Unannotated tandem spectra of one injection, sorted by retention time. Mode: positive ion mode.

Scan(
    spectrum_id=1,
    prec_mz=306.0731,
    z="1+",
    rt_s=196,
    peak_list=[(232.0969, 184), (233.1002, 655), (234.1029, 96), (262.0468, 57), (287.1470, 379), (288.1504, 61), (291.0503, 999), (292.0536, 111), (306.0736, 462)]
)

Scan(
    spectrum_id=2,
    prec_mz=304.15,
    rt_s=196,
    peak_list=[(201.0787, 65), (202.0863, 77), (204.1022, 47), (232.0970, 999), (233.1004, 101), (254.1176, 65), (271.1203, 45), (286.1440, 416), (287.1476, 46)]
)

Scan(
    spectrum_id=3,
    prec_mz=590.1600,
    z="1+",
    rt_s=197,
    peak_list=[(291.0503, 395), (292.0537, 114), (306.0738, 999), (307.0771, 314)]
)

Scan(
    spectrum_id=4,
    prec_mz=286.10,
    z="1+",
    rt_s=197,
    peak_list=[(269.0681, 68), (270.0717, 999), (271.0740, 229), (286.0975, 215)]
)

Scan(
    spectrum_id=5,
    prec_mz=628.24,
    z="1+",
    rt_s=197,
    peak_list=[(177.0547, 58), (218.0814, 59), (272.1281, 233), (290.1385, 58), (306.0736, 40), (344.1470, 999), (345.1502, 367)]
)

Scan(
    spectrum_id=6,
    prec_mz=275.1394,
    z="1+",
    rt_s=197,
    peak_list=[(67.0549, 61), (105.0701, 103), (119.0857, 85), (133.1013, 120), (138.0550, 196), (138.0914, 282), (147.1169, 83), (174.0913, 90), (188.1069, 120), (202.0863, 999), (202.1222, 80), (203.0900, 98), (204.1378, 68), (216.1020, 113), (230.1174, 605), (231.1224, 100), (258.1131, 68), (275.1389, 116)]
)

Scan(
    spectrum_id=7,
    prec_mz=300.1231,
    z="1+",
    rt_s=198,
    peak_list=[(239.0941, 145), (254.0811, 56), (256.0967, 174), (267.0889, 136), (268.0961, 82), (270.0760, 999), (271.0793, 118), (284.0916, 116), (285.0994, 812), (286.1029, 111), (300.1229, 696)]
)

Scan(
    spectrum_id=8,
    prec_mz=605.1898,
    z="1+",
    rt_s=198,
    peak_list=[(291.0501, 329), (292.0576, 419), (293.0613, 52), (306.0737, 867), (307.0807, 485), (308.0860, 44), (322.1049, 999), (323.1086, 112)]
)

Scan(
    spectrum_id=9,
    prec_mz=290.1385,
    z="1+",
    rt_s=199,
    peak_list=[(164.0707, 42), (206.0812, 76), (218.0812, 582), (219.0844, 53), (257.1043, 43), (272.1281, 999), (273.1313, 114), (290.1386, 343)]
)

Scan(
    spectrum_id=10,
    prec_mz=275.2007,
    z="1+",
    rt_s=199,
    peak_list=[(67.0549, 266), (69.0705, 308), (81.0704, 446), (91.0547, 386), (93.0703, 345), (95.0859, 291), (105.0702, 756), (107.0859, 379), (119.0858, 591), (121.1014, 227), (131.0855, 219), (133.1013, 999), (145.1012, 346), (147.1169, 663), (159.1170, 250), (178.0499, 390), (202.0864, 275), (275.2006, 942)]
)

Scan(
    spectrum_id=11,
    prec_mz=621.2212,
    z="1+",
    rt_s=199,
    peak_list=[(292.0580, 404), (307.0815, 428), (308.0845, 44), (322.1050, 999), (323.1082, 114)]
)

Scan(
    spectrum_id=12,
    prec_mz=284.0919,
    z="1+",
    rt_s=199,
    peak_list=[(269.0685, 999), (270.0725, 137), (284.0919, 861)]
)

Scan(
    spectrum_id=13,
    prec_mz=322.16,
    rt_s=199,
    peak_list=[(201.0786, 58), (202.0867, 69), (204.1017, 46), (232.0970, 999), (233.1006, 103), (254.1178, 46), (286.1440, 415), (287.1465, 63), (292.0582, 549), (293.0610, 58), (304.1545, 599), (305.1576, 72), (307.0818, 102)]
)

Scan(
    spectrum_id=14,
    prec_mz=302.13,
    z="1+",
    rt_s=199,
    peak_list=[(239.0923, 45), (240.0976, 149), (255.0848, 47), (257.1004, 165), (267.0854, 60), (268.0925, 138), (269.0993, 91), (270.0765, 122), (271.0796, 999), (272.0820, 188), (285.0964, 154), (286.1030, 799), (287.1053, 185), (302.1292, 185)]
)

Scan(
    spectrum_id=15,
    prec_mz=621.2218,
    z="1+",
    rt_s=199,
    peak_list=[(292.0583, 472), (293.0617, 100), (307.0818, 427), (308.0851, 124), (322.1053, 999), (323.1086, 265)]
)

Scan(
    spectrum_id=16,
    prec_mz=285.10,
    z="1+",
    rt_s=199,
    peak_list=[(269.0684, 999), (270.0726, 411)]
)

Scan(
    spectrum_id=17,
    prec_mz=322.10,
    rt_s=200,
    peak_list=[(201.0787, 58), (202.0863, 70), (232.0969, 999), (233.1002, 66), (254.1172, 53), (286.1440, 432), (292.0582, 793), (293.0619, 66), (304.1545, 594), (305.1573, 71), (307.0815, 153)]
)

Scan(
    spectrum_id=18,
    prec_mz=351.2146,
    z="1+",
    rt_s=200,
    peak_list=[(52.0531, 23), (139.9432, 28), (162.1286, 37), (180.1386, 186), (253.1283, 115), (315.1770, 38), (333.1938, 65), (351.2138, 999)]
)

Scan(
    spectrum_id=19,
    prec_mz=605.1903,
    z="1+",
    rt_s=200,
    peak_list=[(291.0505, 370), (292.0575, 494), (293.0609, 100), (306.0738, 910), (307.0802, 625), (308.0843, 130), (322.1052, 999), (323.1085, 262), (326.1379, 49)]
)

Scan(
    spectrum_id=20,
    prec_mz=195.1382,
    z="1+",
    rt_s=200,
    peak_list=[(67.0549, 583), (69.0705, 192), (79.0548, 283), (81.0341, 205), (81.0704, 999), (83.0861, 164), (91.0547, 309), (93.0704, 651), (95.0860, 478), (107.0859, 350), (121.1014, 156), (131.0857, 166), (133.1013, 490), (135.1170, 640), (149.1326, 274), (159.1169, 255), (177.1275, 201), (195.1380, 243)]
)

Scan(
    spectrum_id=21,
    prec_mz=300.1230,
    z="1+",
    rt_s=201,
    peak_list=[(239.0939, 139), (256.0964, 151), (267.0886, 137), (268.0958, 75), (270.0758, 999), (271.0787, 101), (284.0911, 94), (285.0992, 822), (286.1026, 89), (300.1228, 676)]
)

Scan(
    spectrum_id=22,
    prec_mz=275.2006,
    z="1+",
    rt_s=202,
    peak_list=[(55.0550, 208), (67.0548, 282), (69.0704, 244), (79.0547, 238), (81.0704, 431), (91.0546, 406), (93.0702, 324), (95.0859, 290), (105.0701, 662), (107.0858, 331), (119.0857, 691), (121.1013, 240), (131.0855, 269), (133.1012, 999), (145.1010, 241), (147.1166, 676), (159.1170, 205), (275.2004, 856)]
)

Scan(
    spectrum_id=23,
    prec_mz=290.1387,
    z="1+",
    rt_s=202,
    peak_list=[(81.0704, 43), (135.0804, 44), (164.0706, 45), (206.0809, 64), (218.0810, 561), (219.0845, 49), (257.1040, 43), (272.1278, 999), (273.1312, 133), (290.1384, 326)]
)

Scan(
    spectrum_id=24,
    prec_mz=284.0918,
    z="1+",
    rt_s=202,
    peak_list=[(269.0680, 999), (270.0713, 128), (284.0915, 890)]
)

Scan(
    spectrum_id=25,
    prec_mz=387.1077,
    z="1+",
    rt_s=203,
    peak_list=[(165.0544, 78), (257.0803, 50), (285.0755, 98), (301.0703, 81), (313.0703, 360), (314.0741, 46), (315.0861, 110), (316.0938, 59), (329.0653, 172), (331.1174, 43), (341.0652, 141), (344.0886, 119), (356.0887, 154), (357.0585, 114), (359.1123, 999), (360.1159, 156), (372.0840, 63), (387.1080, 66)]
)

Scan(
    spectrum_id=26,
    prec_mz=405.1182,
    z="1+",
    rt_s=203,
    peak_list=[(165.0544, 999), (166.0579, 53), (313.0697, 44), (359.1120, 234)]
)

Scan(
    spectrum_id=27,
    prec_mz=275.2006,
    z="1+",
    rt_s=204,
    peak_list=[(55.0549, 255), (67.0548, 366), (69.0704, 317), (79.0547, 337), (81.0703, 599), (91.0545, 540), (93.0702, 471), (95.0858, 489), (105.0701, 910), (107.0857, 386), (119.0856, 842), (121.1011, 358), (131.0855, 312), (133.1011, 999), (145.1010, 348), (147.1167, 872), (159.1166, 245), (275.2002, 930)]
)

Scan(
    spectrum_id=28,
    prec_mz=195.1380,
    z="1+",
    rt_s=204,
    peak_list=[(67.0547, 576), (79.0547, 356), (81.0339, 645), (81.0703, 999), (83.0495, 241), (90.9479, 312), (91.0546, 333), (93.0702, 725), (95.0858, 498), (107.0857, 424), (118.9249, 379), (131.0855, 234), (133.1010, 403), (135.1168, 601), (136.9354, 243), (149.1323, 294), (159.1168, 272), (195.1377, 335)]
)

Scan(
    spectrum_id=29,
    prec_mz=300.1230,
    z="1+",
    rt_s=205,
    peak_list=[(239.0939, 160), (254.0809, 53), (256.0962, 172), (266.0803, 53), (267.0884, 150), (268.0956, 77), (270.0756, 999), (271.0787, 103), (284.0911, 111), (285.0990, 809), (286.1017, 112), (300.1225, 701)]
)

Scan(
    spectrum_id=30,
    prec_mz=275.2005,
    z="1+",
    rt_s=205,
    peak_list=[(55.0549, 223), (67.0548, 275), (69.0704, 291), (79.0547, 219), (81.0703, 445), (91.0546, 427), (93.0701, 316), (95.0858, 393), (105.0701, 772), (107.0857, 339), (119.0856, 778), (121.1012, 278), (131.0856, 259), (133.1010, 999), (145.1010, 342), (147.1166, 837), (159.1165, 269), (275.2002, 983)]
)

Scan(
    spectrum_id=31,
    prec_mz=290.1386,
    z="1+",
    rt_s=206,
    peak_list=[(164.0705, 47), (206.0808, 79), (218.0809, 565), (219.0843, 46), (257.1045, 48), (272.1277, 999), (273.1310, 112), (290.1382, 334)]
)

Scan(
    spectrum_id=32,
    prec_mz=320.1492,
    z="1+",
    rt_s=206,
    peak_list=[(206.0812, 63), (232.0965, 145), (242.1175, 41), (248.0916, 72), (260.1278, 93), (270.1120, 59), (274.1432, 206), (287.1143, 53), (302.1382, 999), (303.1416, 140), (305.1253, 54), (320.1485, 73)]
)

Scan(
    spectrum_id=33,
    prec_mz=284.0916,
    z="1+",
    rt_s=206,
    peak_list=[(269.0678, 999), (270.0713, 112), (284.0912, 910)]
)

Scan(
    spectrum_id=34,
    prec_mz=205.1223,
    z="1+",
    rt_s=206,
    peak_list=[(71.0497, 57), (81.0703, 69), (93.0702, 64), (105.0701, 141), (107.0854, 54), (109.0647, 56), (119.0856, 235), (121.1013, 198), (145.1010, 999), (146.1039, 92), (147.0802, 756), (148.0836, 51), (159.1168, 72), (162.1033, 44), (163.1115, 516), (164.1149, 44), (187.1115, 140), (205.1221, 121)]
)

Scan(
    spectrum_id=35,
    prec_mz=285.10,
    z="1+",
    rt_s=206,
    peak_list=[(269.0678, 999), (270.0712, 355)]
)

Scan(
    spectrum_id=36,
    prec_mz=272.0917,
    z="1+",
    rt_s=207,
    peak_list=[(211.0610, 68), (239.0572, 332), (257.0677, 999), (258.0712, 117), (272.0914, 956)]
)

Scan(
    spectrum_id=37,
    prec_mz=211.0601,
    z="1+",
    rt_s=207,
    peak_list=[(150.0308, 226), (168.0415, 149), (178.0259, 183), (196.0363, 681), (197.0403, 50), (199.0236, 33), (211.0598, 999)]
)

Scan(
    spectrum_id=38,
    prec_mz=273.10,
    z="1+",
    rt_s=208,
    peak_list=[(211.0626, 70), (239.0573, 390), (240.0608, 118), (257.0678, 999), (258.0711, 345)]
)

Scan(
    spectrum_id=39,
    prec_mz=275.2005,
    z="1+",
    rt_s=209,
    peak_list=[(55.0549, 233), (67.0547, 252), (69.0704, 301), (81.0702, 437), (91.0544, 454), (93.0701, 428), (95.0857, 328), (105.0700, 840), (107.0856, 315), (119.0855, 799), (121.1011, 339), (131.0855, 249), (133.1010, 946), (145.1008, 297), (147.1166, 890), (159.1165, 250), (161.1322, 259), (275.1999, 999)]
)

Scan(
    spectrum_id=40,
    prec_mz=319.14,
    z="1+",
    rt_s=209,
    peak_list=[(69.0704, 275), (176.0707, 46), (186.0545, 72), (204.0652, 488), (205.0686, 122), (216.0651, 54), (232.0600, 999), (233.0633, 328), (244.0600, 41), (272.1275, 162), (273.1313, 77), (300.1221, 45), (302.1381, 108)]
)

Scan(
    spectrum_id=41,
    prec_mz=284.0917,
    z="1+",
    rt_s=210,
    peak_list=[(269.0678, 999), (270.0713, 107), (284.0912, 862)]
)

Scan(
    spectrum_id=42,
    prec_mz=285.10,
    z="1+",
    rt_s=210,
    peak_list=[(269.0678, 999), (270.0711, 337)]
)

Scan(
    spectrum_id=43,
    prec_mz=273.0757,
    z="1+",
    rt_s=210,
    peak_list=[(55.0549, 122), (81.0338, 85), (91.0546, 82), (97.0287, 686), (119.0492, 349), (127.0387, 120), (131.0491, 203), (145.1012, 83), (147.0438, 999), (157.0397, 110), (159.0438, 955), (181.0645, 199), (185.0596, 233), (199.0750, 145), (209.0595, 159), (239.0575, 159), (257.0677, 400), (258.0710, 83)]
)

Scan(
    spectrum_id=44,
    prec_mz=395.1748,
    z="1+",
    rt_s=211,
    peak_list=[(98.0967, 999), (182.1535, 158), (311.1166, 539), (312.1185, 63)]
)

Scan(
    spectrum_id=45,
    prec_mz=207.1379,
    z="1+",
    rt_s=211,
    peak_list=[(85.0288, 167), (85.0652, 208), (95.0495, 178), (97.0651, 253), (107.0857, 186), (109.0650, 999), (111.0806, 848), (119.0856, 216), (121.1012, 219), (123.0804, 208), (147.1167, 463), (149.0959, 311), (151.0752, 429), (161.1322, 159), (165.1272, 312), (171.1166, 255), (189.1272, 440), (207.1376, 527)]
)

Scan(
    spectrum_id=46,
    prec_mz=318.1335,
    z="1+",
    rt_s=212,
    peak_list=[(69.0705, 61), (147.0802, 140), (151.0389, 71), (204.0652, 121), (218.0808, 172), (230.0806, 47), (232.0602, 275), (272.1277, 999), (273.1312, 109), (290.1382, 61), (318.1331, 53)]
)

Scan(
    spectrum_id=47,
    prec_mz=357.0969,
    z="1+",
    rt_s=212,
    peak_list=[(111.0442, 42), (283.0602, 59), (285.0754, 41), (286.0827, 40), (301.1067, 169), (311.0546, 42), (326.0782, 266), (329.1016, 999), (330.1049, 133), (357.0965, 118)]
)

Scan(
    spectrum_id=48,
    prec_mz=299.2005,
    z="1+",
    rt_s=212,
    peak_list=[(55.0549, 158), (57.0706, 161), (83.0859, 179), (147.0803, 986), (173.0960, 424), (184.0880, 172), (187.1117, 425), (199.1116, 999), (201.1273, 390), (211.1117, 841), (213.1272, 450), (225.1273, 359), (232.0601, 164), (239.1433, 165), (270.0759, 589), (281.1896, 286), (285.0993, 476), (299.2008, 272)]
)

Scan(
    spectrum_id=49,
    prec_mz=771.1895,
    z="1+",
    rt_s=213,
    peak_list=[(193.0499, 286), (231.0267, 55), (232.0342, 999), (233.0381, 66), (397.0896, 323), (398.0930, 43)]
)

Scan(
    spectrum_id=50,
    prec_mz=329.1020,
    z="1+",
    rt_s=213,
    peak_list=[(111.0443, 66), (125.0235, 34), (163.0390, 27), (165.0546, 33), (227.0702, 36), (241.0858, 63), (257.0805, 31), (269.0807, 64), (270.0871, 27), (271.0598, 26), (283.0599, 91), (285.0755, 68), (286.0832, 53), (298.0835, 34), (299.0553, 43), (301.1069, 200), (314.0780, 48), (329.1019, 999)]
)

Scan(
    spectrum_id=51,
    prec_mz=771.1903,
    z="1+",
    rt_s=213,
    peak_list=[(193.0496, 343), (194.0530, 52), (232.0341, 999), (233.0376, 142), (397.0896, 306), (398.0930, 110)]
)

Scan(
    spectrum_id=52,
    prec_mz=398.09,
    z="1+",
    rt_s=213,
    peak_list=[(64.0120, 247), (165.0547, 165), (193.0495, 680), (194.0538, 153), (232.0340, 999), (233.0381, 220)]
)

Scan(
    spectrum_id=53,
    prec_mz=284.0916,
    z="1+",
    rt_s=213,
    peak_list=[(269.0681, 999), (270.0713, 126), (284.0915, 859)]
)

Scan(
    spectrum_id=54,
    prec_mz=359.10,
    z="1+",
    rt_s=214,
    peak_list=[(242.0895, 41), (270.0842, 42), (284.0634, 69), (286.0794, 56), (287.0859, 46), (302.1102, 179), (303.1125, 54), (312.0580, 59), (315.0817, 50), (327.0817, 278), (328.0847, 88), (329.1020, 72), (330.1051, 999), (331.1075, 341), (359.1029, 44)]
)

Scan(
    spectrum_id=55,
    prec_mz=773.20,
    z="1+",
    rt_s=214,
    peak_list=[(165.0546, 103), (193.0494, 357), (194.0526, 129), (232.0339, 999), (233.0376, 396), (234.0388, 86), (397.0888, 228), (398.0923, 249)]
)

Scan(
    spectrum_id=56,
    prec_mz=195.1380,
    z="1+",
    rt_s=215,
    peak_list=[(67.0548, 520), (69.0704, 184), (79.0546, 300), (81.0339, 204), (81.0704, 999), (91.0546, 291), (93.0702, 639), (95.0859, 411), (97.0650, 155), (107.0858, 330), (117.0698, 152), (118.9250, 169), (133.1011, 448), (135.1168, 654), (149.1322, 270), (159.1167, 252), (177.1271, 218), (195.1377, 246)]
)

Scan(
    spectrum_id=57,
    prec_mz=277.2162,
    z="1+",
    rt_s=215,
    peak_list=[(55.0549, 299), (67.0548, 647), (69.0705, 383), (71.0861, 329), (79.0548, 510), (81.0704, 705), (93.0702, 999), (95.0858, 522), (105.0702, 285), (107.0857, 711), (109.1013, 283), (119.0857, 264), (121.1013, 536), (133.1013, 297), (135.1168, 492), (147.1169, 300), (149.1326, 314), (277.2163, 650)]
)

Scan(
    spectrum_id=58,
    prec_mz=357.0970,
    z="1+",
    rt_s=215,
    peak_list=[(111.0443, 42), (283.0594, 60), (301.1066, 162), (311.0550, 43), (326.0781, 255), (329.1015, 999), (330.1047, 127), (357.0967, 101)]
)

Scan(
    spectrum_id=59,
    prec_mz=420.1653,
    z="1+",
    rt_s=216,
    peak_list=[(165.0544, 999), (166.0578, 61), (329.1013, 290), (330.1059, 60), (357.0952, 50)]
)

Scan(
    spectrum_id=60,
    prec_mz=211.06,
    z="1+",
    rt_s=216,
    peak_list=[(122.0362, 50), (139.0388, 42), (150.0309, 95), (167.0337, 142), (168.0415, 195), (178.0258, 86), (181.0127, 47), (183.0286, 221), (196.0364, 676), (197.0398, 50), (199.0234, 30), (211.0598, 999)]
)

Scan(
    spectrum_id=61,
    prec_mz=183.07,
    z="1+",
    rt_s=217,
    peak_list=[(108.0572, 99), (109.0653, 43), (113.9638, 44), (124.0520, 355), (139.0753, 999), (140.0787, 60), (165.0545, 112)]
)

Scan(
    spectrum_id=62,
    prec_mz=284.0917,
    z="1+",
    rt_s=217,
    peak_list=[(269.0681, 999), (270.0717, 122), (284.0916, 860)]
)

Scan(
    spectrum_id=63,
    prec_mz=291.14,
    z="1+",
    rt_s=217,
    peak_list=[(188.0705, 67), (206.0811, 61), (218.0811, 999), (219.0845, 281), (240.1017, 114), (241.1058, 43), (242.0811, 43), (257.1044, 51), (272.1279, 399), (273.1312, 166), (291.1418, 228)]
)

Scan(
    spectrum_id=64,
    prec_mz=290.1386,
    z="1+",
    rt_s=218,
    peak_list=[(188.0706, 51), (206.0810, 58), (218.0811, 999), (219.0848, 89), (240.1018, 103), (257.1041, 40), (272.1279, 458), (273.1311, 57), (290.1385, 658)]
)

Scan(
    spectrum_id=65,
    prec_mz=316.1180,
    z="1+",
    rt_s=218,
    peak_list=[(69.0705, 257), (192.0656, 201), (202.0496, 45), (220.0603, 361), (230.0447, 46), (248.0552, 999), (249.0587, 88)]
)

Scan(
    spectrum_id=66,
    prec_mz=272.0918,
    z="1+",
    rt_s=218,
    peak_list=[(119.0857, 45), (131.0855, 50), (240.1022, 41), (257.0681, 999), (258.0717, 109), (272.0916, 624)]
)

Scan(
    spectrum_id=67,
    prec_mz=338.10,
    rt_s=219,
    peak_list=[(64.0852, 59), (64.0881, 422), (69.0705, 64), (83.0861, 41), (95.0861, 40), (228.0609, 69), (270.0370, 999), (271.0393, 58), (288.1181, 41), (303.1420, 177), (338.0993, 196)]
)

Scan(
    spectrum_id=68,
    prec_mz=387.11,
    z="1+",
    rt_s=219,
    peak_list=[(165.0545, 294), (273.0754, 96), (285.0753, 220), (301.0706, 140), (313.0703, 608), (314.0742, 78), (315.0856, 107), (316.0933, 92), (329.0652, 457), (330.0686, 67), (331.1179, 120), (341.0654, 142), (344.0886, 126), (356.0887, 255), (357.0575, 101), (359.1122, 999), (360.1150, 157), (387.1071, 165)]
)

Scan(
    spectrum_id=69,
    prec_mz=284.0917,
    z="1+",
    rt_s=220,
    peak_list=[(269.0679, 999), (270.0712, 107), (284.0913, 872)]
)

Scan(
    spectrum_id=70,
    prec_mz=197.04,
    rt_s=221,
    peak_list=[(136.0153, 154), (154.0258, 274), (164.0101, 109), (179.1064, 62), (182.0207, 999), (183.0241, 58)]
)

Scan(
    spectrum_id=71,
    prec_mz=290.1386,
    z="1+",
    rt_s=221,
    peak_list=[(81.0704, 40), (107.0858, 52), (133.1008, 48), (135.0808, 57), (163.1115, 52), (206.0807, 77), (218.0810, 999), (219.0839, 85), (240.1019, 85), (257.1042, 58), (272.1278, 771), (273.1309, 97), (290.1383, 603)]
)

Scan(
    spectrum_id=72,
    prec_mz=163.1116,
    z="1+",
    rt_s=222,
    peak_list=[(69.0341, 164), (79.0548, 62), (84.9601, 110), (91.0545, 58), (93.0702, 355), (105.0701, 96), (107.0858, 994), (108.0891, 61), (113.9639, 139), (117.0701, 54), (119.0856, 117), (121.0650, 60), (121.1013, 435), (135.0808, 62), (135.1168, 999), (136.1201, 74), (145.1011, 471), (163.1116, 851)]
)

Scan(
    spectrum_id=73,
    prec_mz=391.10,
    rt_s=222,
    peak_list=[(57.0706, 135), (71.0861, 152), (149.0233, 999), (150.0264, 45), (315.0493, 63), (327.0483, 53), (329.0294, 53), (330.0740, 46), (333.0603, 237), (343.0447, 135), (358.0682, 404), (359.0742, 102), (361.0552, 773), (362.0598, 91), (375.0710, 500), (376.0781, 559), (377.0820, 68), (391.1024, 703)]
)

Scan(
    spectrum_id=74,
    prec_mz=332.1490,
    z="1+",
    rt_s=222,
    peak_list=[(218.0811, 132), (230.0808, 47), (257.1045, 42), (272.1278, 999), (273.1310, 117), (290.1385, 134)]
)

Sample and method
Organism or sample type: Euphorbiaceae
MS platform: Q-Exactive Plus
Preparation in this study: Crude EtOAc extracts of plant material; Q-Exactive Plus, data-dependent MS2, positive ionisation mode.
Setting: New Caledonia
Material: plant crude extract
Method: Q-Exactive Plus, ddMS2, positive mode
Extract: ethyl acetate
Data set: New Caledonian Euphorbiaceae part1
Keywords: euphorbiaceae, new-caledonia
